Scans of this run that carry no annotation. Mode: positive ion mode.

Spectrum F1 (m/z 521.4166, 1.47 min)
ms2 = [(521.4168, 100), (184.0733, 100), (503.3307, 47), (503.4050, 36), (185.0755, 31), (104.1085, 22), (462.2557, 19), (485.3990, 8), (457.4013, 7), (124.9991, 7), (105.1106, 6), (467.3898, 5), (375.3582, 5), (338.2744, 5)]

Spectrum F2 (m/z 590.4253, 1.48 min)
ms2 = [(590.4236, 100), (573.4005, 25), (447.2549, 4), (291.2322, 4), (133.0855, 3), (247.2081, 2), (177.1101, 2), (572.4318, 2), (415.2116, 2), (530.3109, 1), (335.2573, 1), (487.2059, 1), (165.0914, 1), (531.2584, 1)]

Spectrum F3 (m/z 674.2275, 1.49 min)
ms2 = [(614.1769, 100), (616.1761, 64), (674.2272, 17), (555.1586, 3), (557.1545, 2), (615.3293, 1)]

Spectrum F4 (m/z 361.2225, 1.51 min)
ms2 = [(185.0812, 100), (129.0170, 56), (259.1536, 51), (361.2238, 47), (240.9826, 21), (133.0654, 17), (111.0096, 12), (139.0038, 11), (189.1330, 9), (287.1565, 9), (344.1584, 7), (157.0131, 7), (163.0711, 6), (164.0815, 5)]

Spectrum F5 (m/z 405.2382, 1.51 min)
ms2 = [(405.2389, 100), (331.1645, 50), (129.0172, 44), (186.0826, 36), (185.0808, 32), (363.2301, 31), (187.0860, 26), (261.1587, 26), (131.0223, 20), (139.0031, 20), (330.1603, 18), (219.0404, 18), (157.0147, 17), (275.1034, 17)]

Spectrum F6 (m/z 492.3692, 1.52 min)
ms2 = [(492.3743, 100), (475.2956, 34), (363.1714, 18), (88.1132, 18), (419.2302, 17), (307.1111, 12), (447.1703, 11), (251.0434, 8), (384.2339, 7), (89.1160, 7), (392.7454, 6), (483.8449, 6), (133.0872, 5), (177.1133, 3)]

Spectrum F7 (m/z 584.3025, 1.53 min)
ms2 = [(497.3412, 100), (584.3076, 84), (496.3391, 31), (184.0723, 13), (525.2385, 11), (549.4461, 10), (524.3333, 7), (479.3365, 7), (421.2367, 6), (521.4161, 6), (371.2361, 4), (104.1085, 3), (479.3154, 2), (185.0763, 2)]

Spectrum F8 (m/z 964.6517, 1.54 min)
ms2 = [(518.3206, 100), (964.6616, 24), (496.3389, 12), (459.2441, 6)]

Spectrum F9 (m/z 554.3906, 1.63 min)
ms2 = [(496.3394, 100), (554.3927, 13), (184.0733, 12), (478.3270, 8), (104.1084, 3)]

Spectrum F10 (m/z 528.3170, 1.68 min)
ms2 = [(528.3135, 100), (469.2882, 39), (387.2899, 15), (104.1066, 7), (510.2921, 7), (339.2890, 5), (511.3090, 3), (425.2600, 3), (493.3665, 2), (457.2052, 2), (478.3329, 2), (511.4128, 2), (415.2121, 2), (511.3902, 2)]

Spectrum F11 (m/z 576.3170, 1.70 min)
ms2 = [(576.3170, 100), (477.2155, 83), (435.1694, 78), (229.0030, 25), (183.0422, 9), (100.1124, 8), (379.1066, 7), (520.3411, 7), (518.3185, 4), (559.2936, 4), (165.0316, 3), (417.1587, 2), (184.0737, 2), (271.0495, 1)]

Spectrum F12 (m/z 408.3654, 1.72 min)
ms2 = [(408.3664, 100), (195.1204, 18), (149.0236, 15), (391.2831, 15), (391.3428, 5), (363.3167, 5), (363.3030, 4), (281.1587, 4), (133.0872, 3), (279.1591, 3), (89.0616, 3), (167.0318, 3), (240.1519, 2), (281.1850, 2)]

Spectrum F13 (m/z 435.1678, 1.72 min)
ms2 = [(435.1660, 100), (229.0022, 43), (183.0410, 21), (165.0323, 13), (379.1054, 11), (117.0104, 5), (147.0221, 4), (417.1549, 3), (352.2001, 3), (418.2173, 3), (159.0219, 2), (375.1760, 2), (82.9913, 2), (83.0505, 1)]

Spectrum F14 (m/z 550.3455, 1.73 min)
ms2 = [(533.2889, 100), (119.0852, 34), (184.0735, 30), (237.1641, 23), (435.1727, 14), (309.1353, 10), (413.1936, 9), (59.0627, 9), (279.1222, 8), (491.2359, 8), (133.0664, 7), (297.1335, 5), (229.0040, 5), (235.1460, 5)]

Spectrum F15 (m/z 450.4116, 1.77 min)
ms2 = [(450.4148, 100), (88.1133, 78), (433.1552, 28), (433.3325, 9), (397.3228, 6), (404.3603, 5), (432.3545, 5), (281.0549, 3), (414.3519, 3), (369.3226, 2), (415.3053, 2), (321.0274, 2), (100.1134, 2), (433.2652, 2)]

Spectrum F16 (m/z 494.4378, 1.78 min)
ms2 = [(494.4376, 100), (88.1124, 40), (229.0052, 26), (435.2724, 25), (437.1727, 23), (477.2181, 22), (477.3820, 20), (477.3129, 17), (438.1852, 15), (476.3071, 14), (256.3020, 13), (459.3329, 12), (476.3652, 11), (435.1628, 11)]

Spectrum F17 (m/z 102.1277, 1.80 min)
ms2 = [(102.1294, 100), (60.0482, 73), (60.0841, 24), (58.0683, 4), (74.0996, 2), (72.0828, 1), (57.0739, 1)]

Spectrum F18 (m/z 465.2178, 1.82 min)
ms2 = [(235.1474, 100), (331.1472, 58), (220.1247, 31), (465.2211, 30), (237.1648, 27), (281.1084, 11), (313.1378, 10), (223.1491, 10), (225.0650, 9), (448.3513, 9), (197.0732, 7), (119.0875, 7), (259.0138, 7), (167.0616, 5)]

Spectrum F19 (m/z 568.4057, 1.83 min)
ms2 = [(510.3551, 100), (568.4077, 19), (184.0729, 17), (492.3441, 7), (104.1074, 2)]

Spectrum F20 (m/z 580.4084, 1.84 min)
ms2 = [(522.3542, 100), (184.0728, 23), (580.4059, 20), (504.3411, 5), (563.4261, 2), (104.1084, 2), (88.1133, 2), (356.2240, 1), (545.4196, 1)]

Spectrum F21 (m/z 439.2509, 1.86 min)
ms2 = [(319.1950, 100), (439.2486, 50), (379.2174, 17), (135.0806, 5), (263.1272, 4), (207.1008, 4), (320.1993, 2), (133.0636, 2), (422.3592, 2), (305.1736, 2), (107.0858, 2), (159.1171, 2), (161.1331, 2), (119.0857, 1)]

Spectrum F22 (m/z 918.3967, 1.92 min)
ms2 = [(918.3969, 100), (638.1565, 66), (510.3527, 11), (594.1624, 5), (521.1346, 4), (532.3369, 4), (656.1703, 3), (473.2613, 1), (856.5388, 1), (579.1407, 1)]

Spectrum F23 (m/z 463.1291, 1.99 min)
ms2 = [(281.0507, 100), (223.0615, 66), (371.0981, 30), (297.0798, 29), (207.0320, 28), (355.0702, 24), (341.0183, 16), (266.9922, 14), (371.1123, 12), (445.3567, 9), (73.0523, 6), (149.0411, 6), (446.3389, 6), (342.0233, 6)]

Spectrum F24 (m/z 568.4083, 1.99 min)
ms2 = [(510.3544, 100), (568.4062, 18), (184.0728, 11), (492.3427, 6), (104.1074, 3), (533.2147, 1)]

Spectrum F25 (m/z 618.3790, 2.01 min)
ms2 = [(618.3741, 100), (88.1134, 50), (531.2684, 8), (119.0857, 2), (616.4066, 2), (397.1977, 1), (88.0759, 1), (559.1604, 1), (263.1255, 1), (533.3365, 1), (133.0668, 1), (411.1832, 1)]

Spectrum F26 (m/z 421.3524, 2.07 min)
ms2 = [(239.1465, 100), (133.0862, 38), (403.3098, 30), (404.2396, 22), (89.0603, 18), (257.0091, 16), (403.3611, 13), (177.1080, 10), (198.9593, 8), (143.1582, 7), (379.2107, 6), (326.0328, 6), (320.1844, 6), (127.0871, 5)]

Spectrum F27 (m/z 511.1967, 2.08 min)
ms2 = [(511.1977, 100), (455.1349, 50), (184.0718, 12), (493.3446, 4), (185.0747, 3), (104.1078, 2), (124.9994, 1), (283.1749, 1), (105.1119, 1), (327.2905, 1), (455.1771, 1)]

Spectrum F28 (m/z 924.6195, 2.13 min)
ms2 = [(394.3525, 100), (377.3250, 51), (195.1213, 24), (924.6105, 13), (531.2749, 5), (548.2983, 2), (804.3745, 1)]

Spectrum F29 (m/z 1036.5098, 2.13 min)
ms2 = [(531.2729, 100), (548.2992, 44), (1036.5063, 39), (397.1996, 6), (119.0857, 4), (411.1797, 3), (307.1177, 2), (263.1271, 2), (547.2715, 1), (489.2210, 1), (133.0648, 1)]

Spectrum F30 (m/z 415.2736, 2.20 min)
ms2 = [(295.1943, 100), (355.2156, 16), (355.2526, 4), (119.0855, 3), (313.2045, 2)]

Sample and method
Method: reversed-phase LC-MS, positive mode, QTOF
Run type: pooled QC
Dataset: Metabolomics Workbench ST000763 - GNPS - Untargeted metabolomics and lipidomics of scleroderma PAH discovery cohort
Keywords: Metabolomics Workbench, ST000763, MS analysis
Repository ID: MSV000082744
